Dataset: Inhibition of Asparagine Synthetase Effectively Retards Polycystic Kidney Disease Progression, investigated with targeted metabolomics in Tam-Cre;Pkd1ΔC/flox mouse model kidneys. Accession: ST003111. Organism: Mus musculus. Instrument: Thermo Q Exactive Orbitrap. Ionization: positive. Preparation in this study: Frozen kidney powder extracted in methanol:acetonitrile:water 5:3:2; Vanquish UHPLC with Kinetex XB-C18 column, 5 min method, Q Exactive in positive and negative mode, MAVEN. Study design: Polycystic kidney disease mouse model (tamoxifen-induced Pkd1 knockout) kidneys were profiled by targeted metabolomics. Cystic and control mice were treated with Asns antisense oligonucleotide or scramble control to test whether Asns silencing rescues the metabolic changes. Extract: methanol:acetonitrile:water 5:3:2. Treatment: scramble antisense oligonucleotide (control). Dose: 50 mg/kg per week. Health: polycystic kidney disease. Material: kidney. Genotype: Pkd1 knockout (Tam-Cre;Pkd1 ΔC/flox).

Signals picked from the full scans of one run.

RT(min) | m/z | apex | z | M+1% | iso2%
0.65 | 316.982 | 4.4e5 | - | - | -
0.65 | 210.134 | 3.9e5 | - | - | -
0.65 | 219.134 | 3.8e5 | - | - | -
0.65 | 254.019 | 3.1e5 | - | - | -
0.65 | 689.212 | 3.0e5 | - | - | -
0.65 | 326.031 | 2.7e5 | - | - | -
0.65 | 332.956 | 2.4e5 | - | - | -
0.65 | 399.144 | 2.2e5 | - | - | -
0.65 | 319.161 | 2.2e5 | - | - | -
0.65 | 347.142 | 1.2e5 | - | - | -
0.66 | 331.070 | 2.0e6 | - | - | -
0.66 | 214.051 | 2.0e6 | - | - | -
0.66 | 104.071 | 2.0e6 | - | - | -
0.66 | 198.085 | 1.8e6 | - | - | -
0.66 | 133.061 | 1.7e6 | - | - | -
0.66 | 216.063 | 1.5e6 | - | - | -
0.66 | 398.033 | 1.4e6 | - | - | -
0.66 | 84.045 | 1.3e6 | - | - | -
0.66 | 166.053 | 1.1e6 | - | - | -
0.66 | 76.039 | 1.1e6 | - | - | -
0.66 | 405.107 | 1.1e6 | - | - | -
0.66 | 191.066 | 1.1e6 | - | - | -
0.66 | 115.070 | 1.0e6 | - | - | -
0.66 | 178.071 | 9.4e5 | - | - | -
0.66 | 214.059 | 9.0e5 | - | - | -
0.66 | 110.027 | 8.8e5 | - | - | -
0.66 | 202.069 | 8.1e5 | - | - | -
0.66 | 170.042 | 7.4e5 | - | - | -
0.66 | 247.140 | 5.9e5 | - | - | -
0.66 | 456.085 | 5.6e5 | - | - | -
0.66 | 325.161 | 5.3e5 | - | - | -
0.66 | 121.069 | 5.0e5 | - | - | -
0.66 | 195.003 | 5.0e5 | - | - | -
0.66 | 295.000 | 4.7e5 | - | - | -
0.66 | 115.087 | 4.6e5 | - | - | -
0.66 | 88.039 | 4.4e5 | - | - | -
0.66 | 220.968 | 4.3e5 | - | - | -
0.66 | 284.080 | 4.1e5 | - | - | -
0.66 | 116.034 | 4.0e5 | - | - | -
0.66 | 273.018 | 3.9e5 | - | - | -
0.66 | 435.128 | 3.6e5 | - | - | -
0.66 | 273.075 | 3.6e5 | - | - | -
0.66 | 160.097 | 3.4e5 | - | - | -
0.66 | 252.108 | 3.4e5 | - | - | -
0.66 | 112.051 | 3.4e5 | - | - | -
0.66 | 263.074 | 3.2e5 | - | - | -
0.66 | 272.172 | 3.1e5 | - | - | -
0.66 | 267.041 | 3.0e5 | - | - | -
0.66 | 449.077 | 2.9e5 | - | - | -
0.66 | 173.056 | 2.7e5 | - | - | -
0.66 | 213.048 | 2.6e5 | - | - | -
0.66 | 309.088 | 2.4e5 | - | - | -
0.66 | 489.115 | 1.8e5 | - | - | -
0.66 | 279.155 | 1.2e5 | - | - | -
0.66 | 288.075 | 1.6e6 | 1 | 9 | -
0.66 | 219.048 | 1.4e6 | - | - | -
0.66 | 77.079 | 1.2e6 | - | - | -
0.66 | 251.037 | 1.0e6 | - | - | -
0.66 | 205.068 | 9.6e5 | - | - | -
0.66 | 121.065 | 3.7e5 | - | - | -
0.66 | 84.081 | 2.8e5 | - | - | -
0.66 | 189.135 | 2.7e5 | - | - | -
0.66 | 270.064 | 2.5e5 | - | - | -
0.66 | 157.061 | 1.9e5 | - | - | -
0.66 | 350.049 | 1.8e5 | - | - | -
0.66 | 379.121 | 1.4e5 | - | - | -
0.66 | 652.230 | 1.2e5 | - | - | -
0.66 | 74.060 | 9.9e5 | - | - | -
0.66 | 231.145 | 9.2e5 | - | - | -
0.66 | 173.021 | 6.5e5 | - | - | -
0.66 | 266.123 | 2.7e5 | - | - | -
0.66 | 242.562 | 2.5e5 | - | - | -
0.66 | 87.081 | 2.5e5 | - | - | -
0.66 | 302.135 | 1.4e5 | - | - | -
0.66 | 170.096 | 1.3e5 | - | - | -
0.67 | 235.165 | 1.6e6 | - | - | -
0.67 | 146.118 | 1.2e6 | - | - | -
0.67 | 326.108 | 1.1e6 | - | - | -
0.67 | 212.043 | 9.5e5 | - | - | -
0.67 | 175.071 | 6.9e5 | - | - | -
0.67 | 276.119 | 5.0e5 | - | - | -
0.67 | 290.087 | 4.9e5 | - | - | -
0.67 | 172.956 | 3.5e5 | - | - | -
0.67 | 324.059 | 3.3e5 | - | - | -
0.67 | 235.093 | 2.2e5 | - | - | -
0.67 | 490.177 | 1.5e5 | - | - | -
0.67 | 325.113 | 1.5e5 | - | - | -
0.67 | 120.090 | 1.3e5 | - | - | -
0.67 | 189.123 | 2.0e6 | - | - | -
0.67 | 259.092 | 1.7e6 | - | - | -
0.67 | 141.066 | 1.6e6 | - | - | -
0.67 | 365.105 | 1.4e6 | - | - | -
0.67 | 116.046 | 1.2e6 | - | - | -
0.67 | 198.087 | 1.1e6 | - | - | -
0.67 | 527.158 | 1.0e6 | - | - | -
0.67 | 310.113 | 9.5e5 | - | - | -
0.67 | 171.076 | 9.4e5 | - | - | -
0.67 | 186.054 | 7.1e5 | - | - | -
0.67 | 117.074 | 6.7e5 | - | - | -
0.67 | 332.096 | 4.7e5 | - | - | -
0.67 | 244.079 | 4.4e5 | - | - | -
0.67 | 269.124 | 3.5e5 | - | - | -
0.67 | 381.079 | 3.2e5 | - | - | -
0.67 | 220.082 | 3.2e5 | - | - | -
0.67 | 161.092 | 2.7e5 | - | - | -
0.67 | 187.071 | 2.6e5 | - | - | -
0.67 | 543.132 | 1.5e5 | - | - | -
0.68 | 175.108 | 1.9e6 | - | - | -
0.68 | 263.171 | 1.2e6 | - | - | -
0.68 | 116.107 | 1.0e6 | - | - | -
0.68 | 370.052 | 8.5e5 | - | - | -
0.68 | 219.170 | 7.1e5 | - | - | -
0.68 | 222.097 | 4.3e5 | - | - | -
0.68 | 143.082 | 3.8e5 | - | - | -
0.68 | 260.197 | 3.5e5 | - | - | -
0.68 | 349.067 | 2.8e5 | - | - | -
0.68 | 244.093 | 2.8e5 | - | - | -
0.68 | 273.156 | 2.6e5 | - | - | -
0.68 | 292.103 | 2.6e5 | - | - | -
0.68 | 263.087 | 1.7e5 | - | - | -
0.68 | 192.159 | 2.0e6 | - | - | -
0.68 | 212.103 | 2.0e6 | - | - | -
0.68 | 174.087 | 1.8e6 | 1 | 7 | 24
0.68 | 217.129 | 1.2e6 | - | - | -
0.68 | 219.134 | 1.2e6 | - | - | -
0.68 | 255.134 | 1.0e6 | - | - | -
0.68 | 187.108 | 1.0e6 | - | - | -
0.68 | 190.119 | 1.0e6 | - | - | -
0.68 | 314.123 | 9.9e5 | - | - | -
0.68 | 343.161 | 8.4e5 | - | - | -
0.68 | 205.082 | 8.1e5 | - | - | -
0.68 | 226.082 | 7.7e5 | - | - | -
0.68 | 102.092 | 7.5e5 | - | - | -
0.68 | 301.150 | 7.1e5 | - | - | -
0.68 | 169.061 | 7.0e5 | - | - | -
0.68 | 230.125 | 6.9e5 | - | - | -
0.68 | 344.134 | 6.1e5 | - | - | -
0.68 | 333.140 | 5.9e5 | - | - | -
0.68 | 233.113 | 5.9e5 | - | - | -
0.68 | 173.092 | 5.7e5 | - | - | -
0.68 | 280.139 | 5.3e5 | - | - | -
0.68 | 152.071 | 5.2e5 | - | - | -
0.68 | 220.129 | 5.1e5 | - | - | -
0.68 | 361.172 | 5.1e5 | - | - | -
0.68 | 154.097 | 4.8e5 | - | - | -
0.68 | 288.203 | 4.7e5 | - | - | -
0.68 | 330.118 | 4.2e5 | - | - | -
0.68 | 365.174 | 4.1e5 | - | - | -
0.68 | 358.113 | 4.1e5 | - | - | -
0.68 | 286.140 | 4.0e5 | - | - | -
0.68 | 174.112 | 3.8e5 | - | - | -
0.68 | 283.140 | 3.7e5 | - | - | -
0.68 | 219.097 | 3.7e5 | - | - | -
0.68 | 277.103 | 3.6e5 | - | - | -
0.68 | 272.070 | 3.6e5 | - | - | -
0.68 | 260.160 | 3.5e5 | - | - | -
0.68 | 273.108 | 3.5e5 | - | - | -
0.68 | 168.065 | 3.4e5 | - | - | -
0.68 | 247.042 | 3.4e5 | - | - | -
0.68 | 188.128 | 3.4e5 | - | - | -
0.68 | 224.113 | 3.2e5 | - | - | -
0.68 | 375.224 | 2.8e5 | - | - | -
0.68 | 157.097 | 2.5e5 | - | - | -
0.68 | 224.059 | 2.1e5 | - | - | -
0.68 | 136.062 | 2.0e5 | - | - | -
0.68 | 224.128 | 1.5e5 | - | - | -
0.68 | 371.036 | 1.5e5 | - | - | -
0.68 | 234.133 | 1.5e5 | - | - | -
0.69 | 245.077 | 2.1e6 | 1 | 7 | -
0.69 | 162.076 | 2.1e6 | - | - | -
0.69 | 192.032 | 1.9e6 | - | - | -
0.69 | 158.118 | 1.9e6 | - | - | -
0.69 | 153.066 | 1.8e6 | - | - | -
0.69 | 308.082 | 1.8e6 | 2 | 23 | -
0.69 | 123.055 | 1.8e6 | - | - | -
0.69 | 160.108 | 1.7e6 | - | - | -
0.69 | 143.118 | 1.7e6 | - | - | -
0.69 | 349.054 | 1.6e6 | - | - | -
0.69 | 134.027 | 1.5e6 | - | - | -
0.69 | 247.129 | 1.5e6 | - | - | -
0.69 | 215.139 | 1.4e6 | - | - | -
0.69 | 303.071 | 1.4e6 | - | - | -
0.69 | 102.128 | 1.3e6 | - | - | -
0.69 | 217.154 | 1.3e6 | - | - | -
0.69 | 305.128 | 1.3e6 | - | - | -
0.69 | 231.170 | 1.3e6 | - | - | -
0.69 | 217.118 | 1.2e6 | - | - | -
0.69 | 184.060 | 1.2e6 | - | - | -
0.69 | 298.114 | 1.1e6 | - | - | -
0.69 | 367.150 | 1.1e6 | - | - | -
0.69 | 262.165 | 1.1e6 | - | - | -
0.69 | 169.036 | 1.0e6 | - | - | -
0.69 | 133.032 | 1.0e6 | - | - | -
0.69 | 208.064 | 9.7e5 | - | - | -
0.69 | 276.144 | 9.6e5 | - | - | -
0.69 | 304.150 | 9.3e5 | - | - | -
0.69 | 353.134 | 9.3e5 | - | - | -
0.69 | 261.144 | 9.3e5 | - | - | -
0.69 | 269.088 | 9.1e5 | - | - | -
0.69 | 186.112 | 8.9e5 | - | - | -
